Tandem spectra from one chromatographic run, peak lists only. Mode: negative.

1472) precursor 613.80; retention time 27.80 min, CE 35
(275.10, 50)
(467.60, 13)
(546.04, 24)
(559.43, 65)
(567.45, 94)
(568.40, 21)
(581.55, 12)
(590.79, 14)
(595.85, 100)
(604.06, 47)
(613.75, 10)

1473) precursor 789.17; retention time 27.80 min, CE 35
(666.63, 21)
(719.67, 16)
(723.36, 88)
(735.61, 19)
(743.07, 14)
(744.05, 83)
(744.92, 18)
(745.70, 38)
(746.89, 12)
(751.32, 100)
(765.75, 20)
(770.07, 100)

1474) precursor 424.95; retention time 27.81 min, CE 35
(207.11, 29)
(215.05, 55)
(256.86, 17)
(291.15, 32)
(326.97, 19)
(331.37, 36)
(336.80, 100)
(340.77, 84)
(350.94, 39)
(356.66, 37)
(379.05, 47)
(380.36, 19)
(381.09, 44)
(387.08, 68)
(406.66, 41)

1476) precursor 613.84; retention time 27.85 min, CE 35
(431.22, 25)
(504.93, 18)
(510.68, 14)
(566.99, 66)
(568.07, 19)
(579.39, 16)
(581.68, 40)
(582.90, 9)
(591.99, 12)
(592.84, 100)
(593.98, 8)
(596.57, 52)
(604.29, 25)
(605.55, 42)

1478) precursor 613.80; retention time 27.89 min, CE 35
(512.58, 27)
(524.38, 38)
(532.16, 20)
(538.01, 24)
(540.57, 12)
(556.67, 14)
(559.98, 22)
(567.46, 53)
(568.08, 66)
(569.99, 87)
(581.35, 29)
(581.99, 61)
(586.79, 20)
(590.44, 100)
(592.41, 54)
(595.40, 27)
(604.15, 16)

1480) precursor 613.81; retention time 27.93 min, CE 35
(483.26, 35)
(523.86, 27)
(525.72, 33)
(540.03, 17)
(563.89, 44)
(567.20, 69)
(577.83, 10)
(581.99, 58)
(584.61, 12)
(585.78, 89)
(590.90, 61)
(594.74, 11)
(596.59, 35)
(604.97, 100)

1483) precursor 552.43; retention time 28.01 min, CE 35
(293.31, 26)
(338.96, 75)
(406.36, 87)
(438.35, 67)
(463.71, 26)
(476.79, 43)
(483.72, 43)
(485.27, 12)
(495.68, 58)
(505.97, 50)
(506.87, 78)
(507.72, 29)
(508.65, 22)
(529.12, 52)
(532.05, 37)
(534.03, 100)
(535.17, 40)
(542.96, 36)

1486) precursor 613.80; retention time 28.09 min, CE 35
(561.37, 100)
(566.92, 24)
(568.08, 42)
(594.78, 69)
(595.72, 78)

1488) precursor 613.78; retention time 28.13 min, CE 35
(442.60, 12)
(464.87, 18)
(466.73, 14)
(525.94, 24)
(526.54, 34)
(567.62, 70)
(568.42, 50)
(570.55, 100)
(590.43, 31)
(595.42, 85)
(597.80, 6)
(603.25, 14)
(604.07, 8)

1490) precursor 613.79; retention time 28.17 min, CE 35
(471.00, 85)
(517.96, 11)
(522.74, 15)
(525.86, 37)
(527.90, 17)
(545.07, 43)
(550.85, 36)
(567.92, 81)
(577.58, 91)
(582.25, 68)
(583.41, 61)
(589.45, 43)
(590.80, 9)
(591.44, 12)
(595.28, 100)
(595.98, 31)

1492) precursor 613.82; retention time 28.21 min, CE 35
(466.01, 13)
(523.87, 27)
(525.54, 15)
(552.01, 53)
(556.25, 19)
(557.82, 28)
(563.84, 57)
(566.73, 14)
(568.04, 100)
(575.08, 13)
(595.70, 27)
(597.86, 17)
(605.86, 43)

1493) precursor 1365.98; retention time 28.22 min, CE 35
(1206.39, 14)
(1326.79, 100)
(1336.94, 33)

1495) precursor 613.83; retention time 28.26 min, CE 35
(438.22, 16)
(522.98, 12)
(525.86, 23)
(551.97, 7)
(555.93, 20)
(557.80, 13)
(567.16, 14)
(567.83, 15)
(568.83, 4)
(569.87, 8)
(570.56, 3)
(584.69, 5)
(591.35, 11)
(595.45, 100)
(604.18, 16)
(604.83, 24)

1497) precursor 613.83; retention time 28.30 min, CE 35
(469.08, 19)
(525.69, 9)
(545.60, 24)
(553.16, 33)
(559.40, 43)
(560.66, 15)
(566.95, 13)
(567.96, 100)
(570.75, 32)
(577.35, 28)
(581.95, 20)
(584.50, 32)
(590.32, 14)
(591.98, 27)
(595.20, 22)
(598.34, 9)
(605.29, 39)
(613.65, 9)

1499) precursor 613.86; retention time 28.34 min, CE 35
(340.20, 28)
(523.74, 64)
(525.81, 27)
(527.01, 96)
(539.89, 38)
(552.68, 44)
(567.76, 79)
(569.87, 68)
(581.35, 32)
(595.09, 27)
(595.98, 100)
(596.83, 100)
(604.31, 62)
(605.02, 44)

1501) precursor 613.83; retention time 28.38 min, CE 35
(357.28, 10)
(453.36, 54)
(514.41, 63)
(525.77, 46)
(545.01, 27)
(551.98, 30)
(558.91, 11)
(565.15, 50)
(567.96, 74)
(570.40, 36)
(578.40, 82)
(580.78, 31)
(582.06, 100)
(582.79, 50)
(590.87, 20)
(595.20, 98)
(595.94, 47)
(605.17, 40)

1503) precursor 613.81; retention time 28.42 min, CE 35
(190.18, 43)
(242.45, 25)
(467.94, 12)
(539.86, 45)
(553.93, 61)
(560.42, 48)
(567.91, 100)
(569.85, 20)
(585.82, 12)
(587.51, 34)
(590.74, 33)
(596.34, 40)

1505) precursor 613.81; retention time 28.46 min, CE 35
(467.19, 6)
(485.89, 12)
(511.72, 10)
(525.00, 37)
(525.78, 40)
(546.05, 9)
(556.68, 6)
(561.61, 17)
(567.70, 15)
(570.20, 100)
(571.76, 19)
(579.82, 15)
(583.11, 6)
(585.62, 20)
(590.42, 69)
(593.90, 24)
(596.75, 11)
(604.51, 34)

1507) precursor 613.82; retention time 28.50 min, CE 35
(467.65, 11)
(479.78, 16)
(508.99, 52)
(535.28, 15)
(550.38, 40)
(551.86, 12)
(560.49, 55)
(564.84, 66)
(567.52, 60)
(570.55, 48)
(581.72, 100)
(584.69, 22)
(585.44, 15)
(586.41, 71)
(590.53, 74)
(593.84, 29)
(595.30, 71)
(604.65, 89)

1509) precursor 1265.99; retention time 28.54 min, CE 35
(792.89, 9)
(991.49, 16)
(1006.15, 100)
(1106.00, 40)
(1229.57, 10)
(1253.87, 55)

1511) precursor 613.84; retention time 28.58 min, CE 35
(448.90, 95)
(498.50, 6)
(513.17, 5)
(525.58, 67)
(526.24, 23)
(538.90, 9)
(567.96, 100)
(584.35, 7)
(595.56, 10)
(596.32, 6)
(604.35, 20)

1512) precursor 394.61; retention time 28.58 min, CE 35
(204.90, 41)
(246.36, 23)
(262.03, 9)
(279.03, 28)
(320.13, 11)
(323.24, 29)
(335.81, 12)
(348.27, 100)
(349.62, 95)
(350.79, 17)
(364.96, 30)
(371.25, 44)
(375.93, 38)
(377.07, 20)
(385.71, 26)

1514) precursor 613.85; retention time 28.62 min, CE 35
(449.75, 41)
(525.80, 30)
(551.07, 44)
(559.09, 18)
(561.79, 84)
(567.75, 97)
(569.87, 73)
(574.15, 27)
(575.98, 100)
(589.42, 25)
(591.13, 63)
(595.30, 99)
(596.03, 42)
(596.88, 16)
(598.92, 58)
(604.20, 34)
(605.18, 44)

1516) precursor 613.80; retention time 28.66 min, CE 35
(232.08, 10)
(467.92, 19)
(468.98, 8)
(485.74, 11)
(524.12, 22)
(552.95, 14)
(560.90, 58)
(567.89, 26)
(572.67, 20)
(592.78, 33)
(595.17, 35)
(595.90, 100)
(605.93, 26)

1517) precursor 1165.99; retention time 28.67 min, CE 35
(956.21, 16)
(1005.91, 100)
(1121.59, 30)

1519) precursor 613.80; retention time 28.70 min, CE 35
(229.10, 9)
(467.78, 5)
(523.87, 33)
(526.35, 13)
(561.16, 33)
(578.16, 58)
(582.06, 65)
(585.82, 6)
(590.43, 100)
(595.89, 6)

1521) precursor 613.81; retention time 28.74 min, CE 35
(323.25, 11)
(523.81, 9)
(524.80, 24)
(525.94, 30)
(542.17, 19)
(567.83, 64)
(569.38, 19)
(572.84, 19)
(575.86, 100)
(579.48, 29)
(584.57, 25)
(590.72, 38)
(591.35, 42)

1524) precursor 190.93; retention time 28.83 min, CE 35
(146.82, 100)
(173.06, 7)

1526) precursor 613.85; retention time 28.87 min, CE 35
(324.66, 33)
(467.40, 33)
(468.49, 65)
(501.54, 23)
(524.07, 45)
(525.53, 100)
(545.60, 11)
(549.30, 9)
(567.91, 83)
(570.81, 22)
(581.88, 39)
(584.54, 48)
(586.59, 24)
(590.90, 56)
(595.77, 14)

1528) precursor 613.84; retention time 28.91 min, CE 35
(358.08, 9)
(435.93, 9)
(447.39, 78)
(467.89, 11)
(525.96, 41)
(538.90, 45)
(540.67, 62)
(546.11, 43)
(551.81, 20)
(567.62, 16)
(569.43, 34)
(571.80, 11)
(590.76, 100)
(593.32, 9)
(596.13, 35)
(604.80, 11)
(613.78, 10)

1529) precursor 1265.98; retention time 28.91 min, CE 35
(724.30, 15)
(1006.14, 6)
(1085.99, 9)
(1105.85, 100)
(1231.33, 28)

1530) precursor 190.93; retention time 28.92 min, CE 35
(146.89, 100)
(173.07, 5)

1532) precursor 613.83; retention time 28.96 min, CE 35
(466.88, 25)
(467.79, 18)
(469.72, 11)
(497.99, 10)
(507.94, 14)
(512.64, 11)
(519.21, 44)
(545.19, 7)
(553.55, 45)
(567.72, 100)
(568.44, 8)
(569.24, 25)
(570.58, 24)
(572.19, 52)
(590.39, 31)
(595.30, 29)
(601.45, 12)
(604.83, 41)

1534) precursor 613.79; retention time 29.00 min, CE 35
(344.14, 39)
(467.63, 14)
(468.99, 6)
(525.02, 9)
(539.54, 19)
(567.39, 44)
(568.21, 55)
(569.74, 100)
(582.11, 30)
(590.66, 55)
(593.91, 31)
(594.78, 11)
(595.88, 15)
(600.14, 6)

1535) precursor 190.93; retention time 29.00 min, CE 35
(146.90, 100)
(173.03, 6)

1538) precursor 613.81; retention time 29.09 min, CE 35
(467.14, 25)
(489.55, 11)
(539.86, 100)
(567.94, 11)
(570.37, 81)
(571.58, 97)
(577.21, 45)
(578.42, 74)
(584.22, 15)
(591.65, 33)
(595.74, 23)
(599.76, 27)

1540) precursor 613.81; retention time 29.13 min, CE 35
(354.37, 12)
(425.39, 27)
(467.43, 29)
(520.45, 48)
(521.23, 12)
(523.89, 11)
(541.41, 14)
(546.11, 10)
(560.14, 36)
(567.98, 31)
(570.18, 50)
(590.65, 75)
(595.40, 45)
(596.39, 9)
(604.32, 11)
(613.83, 100)

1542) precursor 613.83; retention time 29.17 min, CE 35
(448.90, 10)
(493.10, 14)
(526.73, 27)
(545.29, 6)
(563.45, 10)
(567.83, 50)
(568.99, 8)
(569.71, 15)
(571.99, 8)
(590.97, 9)
(594.85, 31)
(595.79, 85)
(600.23, 13)
(604.38, 100)
(605.56, 91)

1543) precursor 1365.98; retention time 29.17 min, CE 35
(1206.03, 100)

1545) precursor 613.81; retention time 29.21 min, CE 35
(280.51, 6)
(497.20, 13)
(525.63, 31)
(539.82, 33)
(545.76, 15)
(557.80, 30)
(566.77, 11)
(567.39, 9)
(578.00, 42)
(591.32, 19)
(592.35, 17)
(595.02, 100)
(595.77, 6)
(598.58, 51)
(604.10, 35)

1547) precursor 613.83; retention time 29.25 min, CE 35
(486.56, 15)
(520.98, 45)
(521.99, 16)
(523.81, 15)
(525.82, 15)
(527.94, 13)
(560.82, 78)
(567.62, 82)
(568.38, 15)
(569.98, 18)
(591.10, 100)
(591.99, 11)
(595.67, 60)
(613.72, 12)

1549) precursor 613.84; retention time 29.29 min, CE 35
(469.99, 33)
(523.05, 29)
(523.81, 18)
(530.05, 23)
(545.11, 11)
(555.08, 51)
(555.92, 14)
(568.13, 46)
(569.75, 41)
(584.46, 34)
(590.37, 100)
(591.18, 19)
(595.81, 46)
(596.69, 44)
(604.52, 92)

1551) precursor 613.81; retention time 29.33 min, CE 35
(456.06, 8)
(518.31, 6)
(549.90, 22)
(556.77, 7)
(567.70, 100)
(570.36, 17)
(572.67, 35)
(590.26, 19)
(591.42, 33)
(595.12, 19)
(596.84, 18)
(598.97, 14)

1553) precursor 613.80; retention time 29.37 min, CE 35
(405.50, 21)
(523.82, 11)
(525.42, 17)
(540.20, 24)
(545.84, 41)
(549.86, 7)
(551.31, 21)
(567.10, 15)
(568.91, 32)
(582.99, 29)
(590.36, 7)
(591.20, 11)
(593.62, 62)
(596.05, 100)
(604.85, 35)
(613.91, 32)

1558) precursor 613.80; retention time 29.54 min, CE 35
(262.03, 23)
(377.83, 10)
(467.66, 6)
(525.86, 27)
(531.12, 17)
(545.74, 31)
(567.66, 42)
(569.08, 32)
(580.23, 12)
(590.84, 100)
(592.07, 48)
(597.59, 8)

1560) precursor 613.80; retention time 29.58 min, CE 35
(348.02, 20)
(496.73, 10)
(548.24, 46)
(550.84, 96)
(567.87, 23)
(569.81, 12)
(572.94, 100)
(590.53, 29)
(591.19, 7)
(595.60, 31)
(605.38, 63)

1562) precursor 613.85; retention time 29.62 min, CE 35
(481.79, 44)
(506.47, 91)
(510.65, 27)
(514.85, 27)
(527.16, 13)
(547.90, 29)
(567.82, 100)
(569.21, 14)
(574.48, 12)
(581.86, 27)
(584.99, 73)
(589.86, 74)
(595.50, 31)
(596.73, 57)
(603.67, 39)
(604.68, 51)
(606.63, 26)

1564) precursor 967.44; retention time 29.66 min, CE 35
(806.96, 57)
(820.41, 98)
(842.03, 21)
(893.53, 23)
(921.16, 100)
(967.44, 31)

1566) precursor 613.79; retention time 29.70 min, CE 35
(298.06, 26)
(453.99, 36)
(469.98, 21)
(485.80, 35)
(525.73, 25)
(539.89, 41)
(541.95, 28)
(542.96, 26)
(556.01, 16)
(556.99, 22)
(564.23, 39)
(567.12, 77)
(567.83, 27)
(570.77, 27)
(590.10, 100)
(595.94, 53)
(598.46, 22)
(613.73, 28)

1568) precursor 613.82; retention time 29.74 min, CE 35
(365.86, 15)
(410.45, 13)
(537.92, 38)
(551.40, 56)
(567.56, 100)
(568.84, 61)
(586.32, 46)
(590.68, 20)
(591.31, 28)
(591.97, 21)
(595.95, 59)
(604.53, 41)

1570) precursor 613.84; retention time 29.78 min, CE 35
(455.04, 17)
(467.97, 50)
(509.73, 100)
(540.11, 18)
(542.09, 25)
(555.90, 14)
(558.90, 71)
(567.22, 17)
(567.84, 58)
(569.57, 31)
(570.44, 21)
(576.03, 26)
(577.82, 23)
(584.41, 51)
(590.04, 11)
(595.60, 47)
(598.62, 18)
(605.43, 41)

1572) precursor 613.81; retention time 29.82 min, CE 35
(178.90, 17)
(465.91, 22)
(467.27, 20)
(523.61, 8)
(539.72, 16)
(542.22, 10)
(548.64, 12)
(556.64, 16)
(561.71, 47)
(564.59, 31)
(567.88, 42)
(568.58, 14)
(570.39, 48)
(582.93, 43)
(591.22, 61)
(595.78, 24)
(598.71, 29)
(606.75, 100)

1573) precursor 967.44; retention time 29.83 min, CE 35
(806.12, 51)
(816.70, 34)
(879.22, 68)
(893.34, 65)
(921.46, 18)
(927.46, 32)
(931.34, 100)

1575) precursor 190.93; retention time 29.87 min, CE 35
(146.80, 100)
(148.23, 2)
(161.05, 3)
(173.01, 17)

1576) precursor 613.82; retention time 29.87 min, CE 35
(466.83, 11)
(523.11, 10)
(523.81, 12)
(524.83, 20)
(525.45, 10)
(538.41, 14)
(549.81, 6)
(556.61, 17)
(568.12, 82)
(570.24, 13)
(571.76, 18)
(585.64, 6)
(591.32, 100)
(592.18, 11)
(593.41, 9)
(595.19, 32)
(596.90, 39)
(598.83, 20)

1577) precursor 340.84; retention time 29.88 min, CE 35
(151.22, 10)
(193.97, 8)
(204.94, 4)
(236.93, 8)
(243.61, 5)
(246.75, 12)
(250.98, 8)
(253.02, 33)
(270.98, 14)
(294.93, 77)
(297.01, 100)
(302.88, 5)
(305.36, 5)
(313.00, 27)
(322.99, 31)
(325.43, 7)
(339.03, 6)
(340.86, 7)

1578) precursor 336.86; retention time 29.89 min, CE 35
(165.91, 6)
(180.84, 4)
(190.93, 12)
(220.66, 5)
(239.03, 4)
(245.19, 4)
(262.82, 14)
(275.34, 7)
(277.08, 6)
(279.20, 4)
(281.14, 8)
(290.90, 20)
(292.95, 100)
(318.91, 21)

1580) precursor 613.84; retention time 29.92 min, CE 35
(355.05, 8)
(424.96, 7)
(539.83, 7)
(542.24, 6)
(550.65, 6)
(560.78, 18)
(568.03, 31)
(569.24, 100)
(569.87, 10)
(581.95, 41)
(583.34, 24)
(585.80, 55)
(590.65, 66)
(595.83, 35)
(604.99, 10)
(605.59, 61)
(608.43, 25)

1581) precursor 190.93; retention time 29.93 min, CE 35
(146.89, 100)
(173.12, 5)

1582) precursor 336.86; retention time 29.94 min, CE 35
(146.90, 9)
(190.87, 63)
(262.87, 8)
(291.08, 9)
(292.89, 100)
(307.12, 2)
(318.86, 2)

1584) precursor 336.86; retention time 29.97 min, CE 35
(146.85, 9)
(190.88, 78)
(211.07, 3)
(262.96, 11)
(291.01, 9)
(292.85, 100)

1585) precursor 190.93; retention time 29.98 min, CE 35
(146.90, 100)
(173.08, 5)

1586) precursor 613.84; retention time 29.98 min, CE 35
(482.98, 28)
(522.66, 13)
(525.87, 52)
(539.88, 21)
(547.01, 23)
(574.66, 50)
(577.86, 14)
(590.28, 12)
(591.22, 100)
(595.63, 60)
(599.70, 12)
(605.01, 30)

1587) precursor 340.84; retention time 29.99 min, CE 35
(205.06, 4)
(226.95, 2)
(249.20, 5)
(253.06, 20)
(279.30, 3)
(280.19, 3)
(282.86, 2)
(293.03, 4)
(294.89, 44)
(296.97, 100)
(309.10, 5)
(310.10, 2)
(312.89, 23)
(315.03, 2)
(322.92, 87)

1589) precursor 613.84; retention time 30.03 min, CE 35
(435.84, 13)
(504.38, 14)
(507.46, 20)
(520.92, 43)
(523.82, 24)
(552.40, 41)
(555.89, 19)
(566.77, 18)
(568.01, 91)
(569.94, 23)
(573.59, 15)
(577.26, 22)
(578.14, 29)
(582.79, 49)
(590.90, 55)
(591.94, 62)
(595.65, 100)
(604.24, 83)

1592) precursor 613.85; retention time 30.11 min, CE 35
(441.81, 9)
(513.07, 18)
(534.84, 41)
(543.84, 26)
(556.50, 35)
(567.85, 30)
(570.19, 45)
(584.86, 28)
(586.57, 21)
(587.42, 40)
(590.94, 100)
(592.82, 25)
(594.52, 25)
(597.17, 38)
(604.45, 14)

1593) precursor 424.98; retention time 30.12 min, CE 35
(207.05, 7)
(310.08, 17)
(357.08, 45)
(362.62, 17)
(365.23, 10)
(378.95, 46)
(380.01, 40)
(380.88, 17)
(382.05, 15)
(392.07, 23)
(407.14, 40)
(410.86, 16)
(415.77, 100)

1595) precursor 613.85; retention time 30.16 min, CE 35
(524.94, 15)
(549.70, 21)
(567.76, 58)
(569.71, 37)
(571.01, 15)
(590.28, 24)
(591.32, 8)
(595.33, 100)
(596.08, 89)
(596.99, 10)
(604.41, 43)
(605.31, 40)

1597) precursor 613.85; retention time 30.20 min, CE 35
(592.86, 100)

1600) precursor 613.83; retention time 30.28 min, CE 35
(513.74, 30)
(525.87, 25)
(539.90, 12)
(542.70, 92)
(545.99, 11)
(567.91, 100)
(577.90, 14)
(590.85, 85)
(593.23, 24)
(593.91, 35)
(595.60, 96)
(597.25, 17)
(613.97, 35)

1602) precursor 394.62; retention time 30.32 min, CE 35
(257.90, 18)
(271.70, 44)
(277.41, 32)
(291.82, 39)
(347.97, 91)
(348.96, 100)
(350.05, 99)
(350.96, 25)
(358.94, 33)
(375.96, 40)
(376.83, 52)
(379.15, 25)

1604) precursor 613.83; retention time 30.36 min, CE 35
(423.94, 41)
(479.78, 23)
(491.01, 35)
(543.51, 40)
(566.95, 40)
(567.60, 13)
(569.81, 52)
(570.45, 19)
(582.89, 94)
(585.83, 16)
(594.97, 26)
(596.00, 100)
(598.65, 32)

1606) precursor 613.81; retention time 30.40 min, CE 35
(305.93, 18)
(344.13, 16)
(508.86, 38)
(526.07, 22)
(539.63, 44)
(566.04, 17)
(567.83, 52)
(569.62, 49)
(570.96, 10)
(591.05, 100)
(595.49, 52)
(613.61, 21)

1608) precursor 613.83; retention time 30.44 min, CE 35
(448.25, 19)
(525.59, 59)
(561.05, 58)
(567.31, 100)
(567.92, 99)
(577.55, 13)
(581.64, 34)
(583.94, 55)
(590.63, 56)
(591.96, 35)
(596.17, 65)
(597.20, 10)
(599.02, 20)

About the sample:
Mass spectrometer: LTQ-FT (Thermo Fisher Scientific)
Run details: a blank or control run
Project: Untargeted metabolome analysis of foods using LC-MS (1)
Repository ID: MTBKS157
